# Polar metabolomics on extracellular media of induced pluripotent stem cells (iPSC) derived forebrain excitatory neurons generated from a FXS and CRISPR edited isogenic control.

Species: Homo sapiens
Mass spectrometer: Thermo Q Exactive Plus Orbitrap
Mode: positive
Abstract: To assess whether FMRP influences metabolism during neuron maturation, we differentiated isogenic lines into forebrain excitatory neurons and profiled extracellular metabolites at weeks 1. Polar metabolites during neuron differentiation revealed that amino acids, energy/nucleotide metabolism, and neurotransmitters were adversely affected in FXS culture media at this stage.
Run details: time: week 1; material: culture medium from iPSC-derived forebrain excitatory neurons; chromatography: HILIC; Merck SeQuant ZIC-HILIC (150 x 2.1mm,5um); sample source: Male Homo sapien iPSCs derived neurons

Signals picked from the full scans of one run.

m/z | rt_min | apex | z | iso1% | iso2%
470.143 | 2.09 | 4.9e8 | 1 | 21 | 3
206.104 | 2.09 | 8.7e7 | 1 | 10 | -
939.279 | 2.09 | 2.7e7 | 1 | 48 | 12
265.047 | 2.09 | 2.4e7 | 1 | 10 | 2
104.364 | 2.09 | 1.2e6 | - | - | -
117.535 | 2.09 | 1.1e6 | - | - | -
137.059 | 2.09 | 5.9e5 | - | - | -
136.062 | 2.11 | 3.3e7 | 1 | 7 | -
98.985 | 2.11 | 3.5e6 | - | - | -
97.029 | 2.11 | 1.8e6 | - | - | -
176.995 | 2.11 | 1.7e6 | - | - | -
207.101 | 2.11 | 1.4e6 | 1 | 10 | -
140.011 | 2.11 | 1.3e6 | - | - | -
119.035 | 2.11 | 9.8e5 | - | - | -
71.048 | 2.11 | 7.0e5 | - | - | -
470.172 | 2.13 | 2.0e6 | - | - | -
206.094 | 2.13 | 5.9e5 | - | - | -
492.125 | 2.16 | 2.3e6 | 1 | 34 | -
961.261 | 2.16 | 9.9e5 | 1 | 47 | -
508.100 | 2.16 | 4.7e5 | - | - | -
123.081 | 2.18 | 6.0e5 | - | - | -
408.187 | 2.20 | 7.9e5 | 1 | 22 | -
290.269 | 2.25 | 9.6e6 | 1 | 17 | 1
137.066 | 2.25 | 6.6e5 | - | - | -
230.248 | 2.27 | 7.0e5 | - | - | -
236.128 | 2.27 | 4.9e5 | 1 | 16 | -
226.180 | 2.32 | 8.0e5 | 1 | 18 | -
228.086 | 2.32 | 6.9e5 | - | - | -
88.076 | 2.35 | 2.2e6 | - | - | -
73.077 | 2.35 | 9.1e5 | - | - | -
309.148 | 2.37 | 1.3e7 | 1 | 11 | 4
708.242 | 2.37 | 2.0e6 | 1 | 34 | -
240.123 | 2.37 | 1.2e6 | 1 | 11 | -
343.295 | 2.37 | 8.9e5 | 1 | 22 | -
98.072 | 2.37 | 7.3e5 | - | - | -
331.130 | 2.37 | 6.6e5 | 1 | 11 | -
239.106 | 2.37 | 5.1e5 | - | - | -
611.189 | 2.39 | 1.1e6 | 1 | 27 | 6
266.161 | 2.42 | 1.3e6 | 1 | 16 | -
275.139 | 2.44 | 9.8e5 | 1 | 12 | -
306.264 | 2.44 | 5.5e5 | 1 | 16 | -
74.097 | 2.47 | 4.7e6 | - | - | -
220.097 | 2.47 | 1.1e6 | 1 | 11 | -
239.149 | 2.47 | 9.6e5 | - | - | -
239.139 | 2.47 | 8.3e5 | 1 | 16 | -
488.154 | 2.47 | 6.4e5 | 1 | 24 | -
282.114 | 2.49 | 5.3e6 | 2 | 25 | -
130.159 | 2.49 | 1.1e6 | - | - | -
98.072 | 2.49 | 9.1e5 | - | - | -
104.071 | 2.49 | 7.6e5 | - | - | -
73.077 | 2.51 | 1.1e6 | - | - | -
195.123 | 2.51 | 5.5e5 | 1 | 8 | -
88.076 | 2.54 | 2.7e6 | - | - | -
104.071 | 2.56 | 7.8e5 | 1 | 8 | -
114.092 | 2.61 | 5.2e6 | 1 | 7 | -
90.092 | 2.61 | 1.3e6 | - | - | -
194.085 | 2.61 | 1.0e6 | 1 | 14 | -
130.123 | 2.61 | 5.7e5 | - | - | -
400.101 | 2.63 | 8.3e7 | 1 | 15 | 2
422.083 | 2.63 | 1.6e6 | 1 | 18 | 4
104.107 | 2.63 | 7.2e5 | 1 | 6 | -
799.196 | 2.63 | 7.2e5 | 1 | 36 | 10
267.145 | 2.63 | 6.5e5 | - | - | -
190.051 | 2.63 | 5.0e5 | - | - | -
88.076 | 2.68 | 2.6e6 | - | - | -
338.146 | 2.82 | 9.2e6 | 1 | 16 | 2
74.097 | 2.82 | 5.2e6 | - | - | -
88.076 | 2.82 | 2.6e6 | - | - | -
98.072 | 2.82 | 1.3e6 | - | - | -
111.092 | 2.82 | 5.5e5 | - | - | -
154.072 | 2.97 | 4.7e6 | - | - | -
95.061 | 2.97 | 5.7e5 | - | - | -
224.114 | 2.99 | 3.9e7 | 1 | 10 | 1
73.077 | 2.99 | 1.6e6 | - | - | -
225.111 | 2.99 | 8.1e5 | - | - | -
123.055 | 3.11 | 9.0e6 | - | - | -
124.087 | 3.11 | 4.9e5 | - | - | -
186.112 | 3.14 | 1.3e6 | - | - | -
123.055 | 3.23 | 5.3e7 | 1 | 0 | -
74.097 | 3.23 | 5.1e6 | - | - | -
124.059 | 3.23 | 3.4e6 | 1 | 3 | -
355.063 | 3.23 | 1.6e6 | 1 | 21 | 4
110.072 | 3.26 | 7.3e5 | - | - | -
235.119 | 3.28 | 4.7e5 | 1 | 10 | -
172.097 | 3.30 | 8.5e5 | 1 | 10 | -
178.123 | 3.35 | 2.7e7 | 1 | 12 | 1
341.128 | 3.35 | 6.2e6 | 1 | 15 | 5
74.097 | 3.35 | 5.3e6 | - | - | -
470.143 | 3.35 | 3.5e6 | 1 | 18 | -
167.093 | 3.35 | 3.4e6 | 1 | 8 | 2
88.076 | 3.35 | 3.0e6 | - | - | -
97.076 | 3.35 | 1.1e6 | - | - | -
91.055 | 3.35 | 5.9e5 | - | - | -
83.061 | 3.35 | 5.4e5 | - | - | -
127.087 | 3.35 | 4.9e5 | - | - | -
74.097 | 3.42 | 5.1e6 | - | - | -
104.071 | 3.50 | 5.4e5 | - | - | -
97.076 | 3.57 | 1.0e6 | - | - | -
98.072 | 3.64 | 1.4e6 | - | - | -
134.060 | 3.67 | 1.1e6 | - | - | -
104.071 | 3.67 | 5.9e5 | - | - | -
157.170 | 3.69 | 5.8e5 | - | - | -
121.040 | 3.71 | 4.4e6 | 1 | 6 | -
139.050 | 3.74 | 2.4e6 | 1 | 6 | -
88.076 | 3.76 | 2.9e6 | - | - | -
170.081 | 3.79 | 7.9e7 | 1 | 9 | 1
134.060 | 3.79 | 2.6e6 | 1 | 7 | -
73.077 | 3.79 | 1.8e6 | - | - | -
112.087 | 3.79 | 1.1e6 | - | - | -
110.072 | 3.79 | 8.3e5 | - | - | -
152.071 | 3.81 | 1.4e7 | 1 | 9 | -
97.076 | 3.81 | 1.3e6 | - | - | -
130.123 | 3.81 | 5.1e5 | - | - | -
104.071 | 3.83 | 5.6e5 | - | - | -
124.076 | 3.83 | 5.4e5 | - | - | -
226.118 | 3.86 | 1.6e6 | 1 | 13 | -
74.097 | 3.88 | 6.5e6 | - | - | -
130.159 | 3.88 | 1.2e6 | - | - | -
119.090 | 3.88 | 7.5e5 | - | - | -
113.071 | 3.88 | 5.1e5 | - | - | -
150.055 | 3.91 | 8.3e5 | 1 | 11 | -
150.113 | 4.00 | 5.2e5 | 1 | 9 | -
232.154 | 4.03 | 4.9e5 | - | - | -
104.071 | 4.07 | 5.9e5 | - | - | -
112.087 | 4.12 | 9.5e5 | - | - | -
128.954 | 4.12 | 6.0e5 | - | - | -
268.104 | 4.27 | 1.8e6 | 1 | 12 | -
104.071 | 4.29 | 6.4e5 | - | - | -
244.098 | 4.29 | 5.2e5 | 1 | 11 | -
136.062 | 4.32 | 6.5e6 | - | - | -
74.097 | 4.32 | 5.7e6 | 1 | 5 | -
222.116 | 4.32 | 3.8e6 | 1 | 12 | -
112.087 | 4.32 | 1.1e6 | - | - | -
104.107 | 4.32 | 7.4e5 | - | - | -
98.072 | 4.34 | 1.5e6 | 1 | 6 | -
97.076 | 4.34 | 1.3e6 | - | - | -
124.087 | 4.34 | 5.8e5 | - | - | -
111.092 | 4.34 | 5.5e5 | - | - | -
83.061 | 4.37 | 5.7e5 | - | - | -
402.126 | 4.39 | 1.5e6 | 1 | 15 | 8
90.092 | 4.39 | 1.2e6 | - | - | -
74.097 | 4.46 | 5.4e6 | - | - | -
116.071 | 4.49 | 8.3e5 | 1 | 7 | -
200.092 | 4.51 | 6.3e6 | 1 | 10 | 1
220.118 | 4.56 | 7.0e6 | 1 | 9 | 1
131.118 | 4.61 | 6.6e5 | - | - | -
202.107 | 4.61 | 5.9e5 | - | - | -
118.086 | 4.63 | 1.5e7 | - | - | -
104.071 | 4.66 | 7.5e5 | - | - | -
121.084 | 4.66 | 5.5e5 | - | - | -
72.081 | 4.68 | 5.1e5 | - | - | -
88.076 | 4.70 | 2.9e6 | 1 | 5 | -
242.100 | 4.70 | 6.8e5 | 1 | 11 | -
245.095 | 4.73 | 8.7e5 | 1 | 17 | -
114.066 | 4.73 | 8.1e5 | - | - | -
136.062 | 4.75 | 4.9e6 | - | - | -
149.060 | 4.75 | 1.4e6 | - | - | -
91.055 | 4.75 | 9.7e5 | - | - | -
104.107 | 4.75 | 6.7e5 | - | - | -
100.112 | 4.75 | 5.7e5 | - | - | -
120.067 | 4.80 | 6.1e5 | - | - | -
166.063 | 4.80 | 5.5e5 | - | - | -
210.050 | 4.85 | 1.9e6 | 1 | 11 | -
120.075 | 4.85 | 9.9e5 | - | - | -
166.077 | 4.87 | 1.2e6 | - | - | -
156.042 | 4.87 | 7.7e5 | - | - | -
166.154 | 4.87 | 4.8e5 | - | - | -
144.081 | 4.89 | 8.0e6 | 1 | 11 | -
149.060 | 4.89 | 6.6e6 | 1 | 11 | -
190.086 | 4.89 | 4.2e6 | 1 | 14 | -
207.113 | 4.89 | 1.1e6 | - | - | -
418.112 | 4.89 | 6.6e5 | - | - | -
121.065 | 4.89 | 5.8e5 | - | - | -
120.081 | 4.92 | 4.5e8 | 1 | 8 | -
166.086 | 4.92 | 4.4e8 | 1 | 10 | -
103.055 | 4.92 | 3.1e7 | 1 | 9 | -
118.065 | 4.92 | 1.4e7 | 1 | 8 | 8
328.139 | 4.92 | 5.8e6 | 1 | 19 | 4
350.121 | 4.92 | 5.1e6 | 1 | 17 | 3
131.049 | 4.92 | 4.8e6 | 1 | 10 | -
91.055 | 4.92 | 3.3e6 | 1 | 8 | -
172.106 | 4.92 | 2.3e6 | - | - | -
387.085 | 4.92 | 8.2e5 | - | - | -
188.068 | 4.92 | 6.7e5 | - | - | -
140.068 | 4.92 | 5.7e5 | - | - | -
77.039 | 4.92 | 5.2e5 | - | - | -
518.214 | 4.92 | 4.7e5 | - | - | -
107.049 | 4.94 | 3.4e6 | 1 | 8 | -
126.101 | 4.94 | 2.2e6 | - | - | -
167.083 | 4.94 | 1.7e6 | - | - | -
121.078 | 4.94 | 1.4e6 | 1 | 16 | -
102.047 | 4.94 | 8.7e5 | - | - | -
409.066 | 4.94 | 8.1e5 | - | - | -
93.070 | 4.94 | 7.1e5 | - | - | -
369.112 | 4.94 | 4.8e5 | - | - | -
166.066 | 4.97 | 9.7e5 | - | - | -
120.088 | 4.97 | 6.1e5 | - | - | -
166.098 | 4.97 | 5.9e5 | - | - | -
120.092 | 4.97 | 4.9e5 | - | - | -
166.080 | 4.99 | 2.6e6 | - | - | -
121.078 | 4.99 | 1.2e6 | - | - | -
105.070 | 4.99 | 5.7e5 | - | - | -
121.087 | 4.99 | 5.6e5 | - | - | -
148.076 | 4.99 | 5.5e5 | - | - | -
235.080 | 4.99 | 4.8e5 | - | - | -
166.080 | 5.04 | 1.4e6 | - | - | -
104.071 | 5.06 | 8.3e5 | - | - | -
276.144 | 5.06 | 6.5e5 | 1 | 15 | -
268.133 | 5.06 | 5.5e5 | - | - | -
88.076 | 5.08 | 3.1e6 | - | - | -
74.097 | 5.11 | 5.0e6 | - | - | -
330.060 | 5.11 | 2.6e6 | 1 | 9 | -
234.077 | 5.13 | 5.3e6 | - | - | -
316.137 | 5.13 | 2.1e6 | 1 | 13 | -
159.028 | 5.16 | 1.1e6 | 1 | 6 | -
104.071 | 5.16 | 1.1e6 | - | - | -
294.155 | 5.18 | 3.9e6 | 1 | 14 | 2
250.051 | 5.18 | 1.8e6 | - | - | -
137.046 | 5.20 | 3.5e6 | 1 | 6 | 2
88.076 | 5.20 | 3.0e6 | - | - | -
98.072 | 5.20 | 1.1e6 | - | - | -
104.107 | 5.20 | 8.1e5 | - | - | -
86.097 | 5.23 | 4.1e6 | - | - | -
73.077 | 5.23 | 9.3e5 | - | - | -
144.066 | 5.25 | 8.8e5 | - | - | -
74.097 | 5.28 | 5.6e6 | - | - | -
136.062 | 5.28 | 4.2e6 | 1 | 6 | 4
97.076 | 5.28 | 8.0e5 | - | - | -
72.081 | 5.28 | 5.8e5 | - | - | -
90.092 | 5.30 | 1.2e6 | - | - | -
139.119 | 5.30 | 9.0e5 | - | - | -
111.056 | 5.30 | 4.8e5 | - | - | -
95.061 | 5.33 | 9.1e5 | 1 | 8 | -
217.155 | 5.33 | 6.5e5 | 1 | 11 | -
174.076 | 5.33 | 5.2e5 | - | - | -
86.097 | 5.35 | 2.7e7 | - | - | -
92.111 | 5.35 | 5.1e5 | - | - | -
212.095 | 5.37 | 2.5e7 | 1 | 8 | 4
118.087 | 5.37 | 1.6e7 | 1 | 6 | -
470.143 | 5.37 | 8.8e6 | - | - | -
171.113 | 5.37 | 4.3e6 | 1 | 9 | -
206.104 | 5.37 | 3.5e6 | 1 | 10 | -
88.076 | 5.37 | 3.3e6 | - | - | -
168.069 | 5.37 | 2.7e6 | - | - | -
224.128 | 5.37 | 1.8e6 | 1 | 13 | -
400.101 | 5.37 | 1.5e6 | - | - | -
144.982 | 5.37 | 1.5e6 | - | - | -
194.118 | 5.37 | 1.3e6 | - | - | -
194.085 | 5.37 | 1.2e6 | - | - | -
276.196 | 5.37 | 1.2e6 | 1 | 18 | -
170.081 | 5.37 | 8.1e5 | - | - | -
190.107 | 5.37 | 6.2e5 | 1 | 11 | -
146.980 | 5.37 | 5.8e5 | - | - | -
124.087 | 5.40 | 3.2e6 | 1 | 7 | -
95.061 | 5.40 | 1.0e6 | 1 | 7 | -
144.102 | 5.40 | 6.3e5 | - | - | -
139.119 | 5.42 | 1.4e6 | - | - | -
168.077 | 5.45 | 1.8e6 | 1 | 10 | -
124.087 | 5.47 | 3.6e6 | 1 | 7 | -
198.087 | 5.52 | 2.8e6 | 1 | 11 | -
450.194 | 5.52 | 1.3e6 | 1 | 22 | -
284.163 | 5.54 | 1.1e6 | - | - | -
86.097 | 5.59 | 8.1e7 | 1 | 3 | -
204.123 | 5.61 | 6.3e5 | - | - | -
239.106 | 5.63 | 1.0e9 | 1 | 8 | 4
477.205 | 5.63 | 1.2e8 | 1 | 19 | 8
715.303 | 5.63 | 4.8e6 | 1 | 30 | 16
99.091 | 5.63 | 1.0e6 | - | - | -
953.401 | 5.63 | 9.3e5 | 1 | 40 | -
174.149 | 5.63 | 5.3e5 | - | - | -
152.037 | 5.63 | 5.2e5 | - | - | -
118.086 | 5.66 | 7.2e6 | - | - | -
240.104 | 5.66 | 5.3e6 | - | - | -
86.097 | 5.68 | 1.6e8 | - | - | -
370.200 | 5.68 | 1.8e7 | 1 | 15 | 5
239.116 | 5.68 | 4.9e6 | 1 | 11 | -
239.070 | 5.68 | 2.1e6 | - | - | -
239.138 | 5.68 | 1.1e6 | - | - | -
239.129 | 5.68 | 1.0e6 | - | - | -
87.094 | 5.68 | 6.5e5 | - | - | -
239.122 | 5.70 | 2.6e6 | - | - | -
132.086 | 5.70 | 7.4e5 | - | - | -
239.133 | 5.70 | 7.3e5 | - | - | -
132.117 | 5.70 | 5.3e5 | - | - | -
86.097 | 5.73 | 2.1e8 | 1 | 6 | -
80.050 | 5.73 | 1.2e6 | - | - | -
239.066 | 5.73 | 1.2e6 | - | - | -
173.128 | 5.73 | 9.8e5 | - | - | -
239.082 | 5.73 | 9.0e5 | - | - | -
132.102 | 5.75 | 2.9e8 | 1 | 0 | -
133.105 | 5.75 | 2.0e7 | - | - | -
238.990 | 5.75 | 6.2e5 | - | - | -
79.042 | 5.75 | 5.6e5 | - | - | -
86.097 | 5.80 | 1.8e8 | 1 | 7 | -
132.109 | 5.80 | 7.7e5 | - | - | -
134.106 | 5.82 | 1.0e6 | - | - | -
134.109 | 5.82 | 5.0e5 | - | - | -
132.098 | 5.85 | 1.2e6 | - | - | -
388.157 | 5.85 | 1.2e6 | 1 | 21 | -
533.124 | 5.87 | 8.6e5 | - | - | -
262.128 | 5.87 | 7.0e5 | - | - | -
297.159 | 5.87 | 6.2e5 | - | - | -
975.383 | 5.87 | 5.4e5 | - | - | -
133.032 | 5.89 | 1.2e7 | 1 | 6 | 5
737.285 | 5.89 | 2.5e6 | 1 | 28 | 16
118.065 | 5.89 | 1.5e6 | - | - | -
156.072 | 5.89 | 1.5e6 | - | - | -
87.027 | 5.89 | 4.7e5 | - | - | -
753.250 | 5.89 | 4.7e5 | - | - | -
150.058 | 5.92 | 3.0e7 | 1 | 6 | 5
443.196 | 5.92 | 7.8e6 | 1 | 21 | 4
499.187 | 5.92 | 4.6e6 | 1 | 18 | 9
104.053 | 5.92 | 3.6e6 | - | - | -
131.118 | 5.92 | 1.6e6 | - | - | -
170.060 | 5.92 | 7.6e5 | - | - | -
102.055 | 5.92 | 7.0e5 | - | - | -
188.071 | 5.94 | 7.3e7 | 1 | 12 | 1
205.097 | 5.94 | 4.3e7 | 1 | 12 | 1
146.060 | 5.94 | 3.4e6 | 1 | 10 | -
144.081 | 5.94 | 1.6e6 | 1 | 13 | -
139.050 | 5.94 | 1.5e6 | - | - | -
132.081 | 5.94 | 1.3e6 | 1 | 13 | -
138.049 | 5.94 | 5.2e5 | - | - | -
759.267 | 5.94 | 4.7e5 | - | - | -
159.092 | 5.96 | 2.1e6 | 1 | 11 | -
261.088 | 5.99 | 1.3e7 | 1 | 7 | 5
277.062 | 5.99 | 2.9e6 | - | - | -
88.076 | 5.99 | 2.8e6 | - | - | -
104.071 | 5.99 | 1.1e6 | - | - | -
130.159 | 6.01 | 2.3e6 | 1 | 11 | -
283.070 | 6.01 | 7.2e5 | 1 | 12 | -
472.176 | 6.01 | 5.3e5 | 1 | 26 | -
367.150 | 6.06 | 6.2e5 | 1 | 17 | -
139.050 | 6.08 | 8.6e6 | 1 | 6 | -
104.071 | 6.08 | 1.1e6 | - | - | -
144.066 | 6.08 | 7.5e5 | 1 | 8 | -
113.108 | 6.08 | 7.4e5 | - | - | -
280.139 | 6.11 | 6.4e6 | 1 | 12 | 2
74.097 | 6.11 | 4.4e6 | - | - | -
171.113 | 6.11 | 3.3e6 | - | - | -
302.121 | 6.11 | 2.8e6 | 1 | 12 | 2
147.113 | 6.11 | 1.0e6 | - | - | -
73.077 | 6.18 | 6.0e5 | - | - | -
72.081 | 6.20 | 7.9e5 | - | - | -
206.104 | 6.25 | 1.1e6 | 1 | 11 | -
131.118 | 6.28 | 3.6e6 | 1 | 7 | -
88.076 | 6.28 | 3.0e6 | - | - | -
136.062 | 6.28 | 1.9e6 | - | - | -
113.108 | 6.28 | 1.2e6 | 1 | 7 | -
127.087 | 6.28 | 9.3e5 | - | - | -
107.061 | 6.28 | 7.0e5 | - | - | -
98.072 | 6.28 | 6.4e5 | - | - | -
115.087 | 6.28 | 6.4e5 | - | - | -
112.087 | 6.28 | 6.1e5 | 1 | 7 | -
125.071 | 6.28 | 5.8e5 | - | - | -
169.076 | 6.28 | 5.2e5 | 1 | 16 | -
72.081 | 6.33 | 6.6e6 | - | - | -
276.196 | 6.33 | 9.3e5 | 1 | 21 | -
95.061 | 6.35 | 7.9e5 | 1 | 7 | -
213.098 | 6.37 | 1.5e6 | - | - | -
168.069 | 6.37 | 1.3e6 | - | - | -
104.071 | 6.37 | 1.2e6 | - | - | -
194.085 | 6.37 | 7.8e5 | 1 | 11 | -
118.080 | 6.37 | 4.7e5 | - | - | -
470.143 | 6.42 | 2.3e6 | - | - | -
88.076 | 6.45 | 2.5e6 | - | - | -
118.081 | 6.45 | 1.1e6 | - | - | -
72.081 | 6.49 | 1.3e8 | 1 | 6 | -
162.050 | 6.49 | 6.4e5 | - | - | -
72.081 | 6.52 | 1.3e8 | 1 | 5 | -
159.113 | 6.52 | 9.5e5 | 1 | 8 | -
129.102 | 6.52 | 7.4e5 | - | - | -
73.078 | 6.52 | 6.2e5 | - | - | -
118.086 | 6.54 | 2.4e8 | 1 | 0 | -
119.090 | 6.54 | 1.4e7 | 1 | 3 | -
128.071 | 6.54 | 2.5e6 | 1 | 7 | -
70.066 | 6.54 | 1.3e6 | - | - | -
123.103 | 6.54 | 6.9e5 | - | - | -
76.095 | 6.54 | 4.9e5 | - | - | -
174.076 | 6.56 | 7.5e6 | 1 | 8 | -
86.097 | 6.56 | 3.4e6 | - | - | -
278.123 | 6.56 | 1.5e6 | 1 | 13 | -
80.050 | 6.56 | 6.9e5 | - | - | -
300.105 | 6.56 | 5.5e5 | 1 | 25 | -
72.081 | 6.59 | 1.4e8 | 1 | 0 | -
73.085 | 6.59 | 6.3e6 | - | - | -
118.092 | 6.59 | 7.1e5 | - | - | -
308.134 | 6.64 | 1.4e6 | 1 | 14 | -
70.066 | 6.66 | 2.6e7 | - | - | -
342.118 | 6.66 | 9.3e5 | 1 | 24 | -
354.169 | 6.68 | 5.3e5 | - | - | -
116.071 | 6.71 | 8.3e8 | - | - | -
90.092 | 6.73 | 1.2e6 | - | - | -
160.034 | 6.75 | 1.6e6 | - | - | -
138.053 | 6.75 | 1.6e6 | - | - | -
384.144 | 6.75 | 1.5e6 | 1 | 19 | -
192.576 | 6.75 | 1.0e6 | - | - | -
71.063 | 6.75 | 4.9e5 | - | - | -
116.066 | 6.78 | 7.1e6 | - | - | -
368.166 | 6.78 | 3.7e6 | 1 | 22 | 13
